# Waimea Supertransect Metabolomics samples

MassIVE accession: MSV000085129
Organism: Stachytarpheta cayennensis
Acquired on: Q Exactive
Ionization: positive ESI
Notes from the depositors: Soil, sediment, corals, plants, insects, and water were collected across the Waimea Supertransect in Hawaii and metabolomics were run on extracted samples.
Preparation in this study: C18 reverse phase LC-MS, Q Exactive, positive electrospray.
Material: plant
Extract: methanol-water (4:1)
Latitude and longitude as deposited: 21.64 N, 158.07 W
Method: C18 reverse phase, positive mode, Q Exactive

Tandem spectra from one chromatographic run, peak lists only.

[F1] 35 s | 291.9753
[90.9772, 644]
[250.9498, 465]
[268.9604, 999]
[291.9774, 46]

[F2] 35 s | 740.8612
[80.9484, 999]
[82.9455, 272]
[90.9771, 211]
[96.9222, 95]
[98.9197, 41]
[158.9635, 83]
[196.8649, 102]
[198.8624, 142]
[206.8940, 117]
[208.8913, 61]
[216.9228, 421]
[226.9514, 166]
[252.8871, 51]
[254.8235, 118]
[254.8841, 41]
[256.8210, 166]
[258.8190, 56]
[262.9158, 79]
[342.8687, 54]
[400.8287, 64]
[410.8561, 75]

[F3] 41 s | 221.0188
[80.9483, 118]
[101.0424, 273]
[126.8954, 49]
[136.9675, 58]
[139.9545, 60]
[142.9732, 57]
[143.0049, 45]
[154.9779, 958]
[156.9748, 47]
[161.0155, 999]
[172.9884, 410]
[179.0261, 532]
[185.0715, 211]
[221.0190, 360]

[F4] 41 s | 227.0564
[124.8974, 97]
[143.0052, 43]
[161.0155, 999]
[161.9403, 43]
[162.9411, 63]
[163.0130, 61]
[179.0260, 529]
[227.0568, 255]

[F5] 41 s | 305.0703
[80.9484, 61]
[82.9455, 85]
[143.0047, 41]
[154.9777, 324]
[161.0155, 588]
[172.9885, 140]
[179.0260, 368]
[221.0188, 999]
[227.0564, 467]
[239.0293, 406]
[245.0669, 235]

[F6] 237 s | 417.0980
[80.9478, 41]
[123.0444, 99]
[160.0520, 88]
[190.9951, 210]
[197.0182, 111]
[222.0139, 366]
[223.0226, 84]
[342.0738, 56]
[353.0630, 211]
[357.0946, 681]
[379.0021, 159]
[385.0898, 999]

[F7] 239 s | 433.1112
[123.0450, 65]
[163.0752, 66]
[198.0397, 45]
[269.0806, 80]
[273.0735, 121]
[308.7426, 42]
[308.7914, 47]
[401.0841, 999]
[401.1336, 70]
[433.1108, 811]

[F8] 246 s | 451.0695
[190.9944, 216]
[192.9405, 200]
[222.0127, 999]
[239.0169, 345]
[308.8050, 381]
[391.0553, 269]
[419.0485, 904]

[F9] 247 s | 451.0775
[82.9100, 31]
[190.9950, 37]
[197.7960, 35]
[222.0136, 386]
[275.0522, 41]
[308.7768, 57]
[391.0556, 112]
[419.0510, 273]
[451.0766, 999]

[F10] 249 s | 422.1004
[123.0441, 252]
[136.0396, 92]
[137.0599, 157]
[147.0440, 52]
[152.0351, 68]
[161.0595, 142]
[164.0342, 376]
[182.0446, 110]
[184.0607, 41]
[195.0207, 41]
[196.0606, 571]
[224.0705, 45]
[252.0646, 146]
[280.0605, 249]
[284.0914, 101]
[295.0598, 45]
[312.0863, 368]
[316.0380, 172]
[320.0691, 55]
[330.0964, 51]
[348.0630, 999]
[352.0960, 45]
[366.0756, 45]
[380.0890, 361]
[390.0738, 496]
[422.0997, 395]

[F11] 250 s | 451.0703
[111.0147, 14]
[149.8700, 12]
[186.8378, 12]
[195.0419, 12]
[222.0137, 102]
[239.0167, 18]
[348.0392, 31]
[376.0304, 27]
[377.0410, 37]
[387.0278, 21]
[391.0551, 193]
[394.7132, 14]
[419.0503, 171]
[451.0769, 999]

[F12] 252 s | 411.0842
[123.0440, 66]
[137.0597, 999]
[138.9940, 47]
[143.0254, 96]
[151.0753, 160]
[153.0183, 87]
[161.0599, 118]
[163.0752, 76]
[175.0755, 89]
[184.9995, 60]
[199.0155, 80]
[199.0755, 138]
[212.9948, 92]
[227.0727, 124]
[231.1013, 121]
[240.9900, 46]
[255.0058, 62]
[255.0653, 180]
[259.0962, 139]
[263.0484, 47]
[269.0801, 171]
[283.0598, 100]
[287.0913, 120]
[291.0424, 81]
[297.0756, 235]
[311.0559, 66]
[315.0862, 79]
[319.0358, 47]
[325.0706, 146]
[343.0813, 81]
[351.0624, 42]
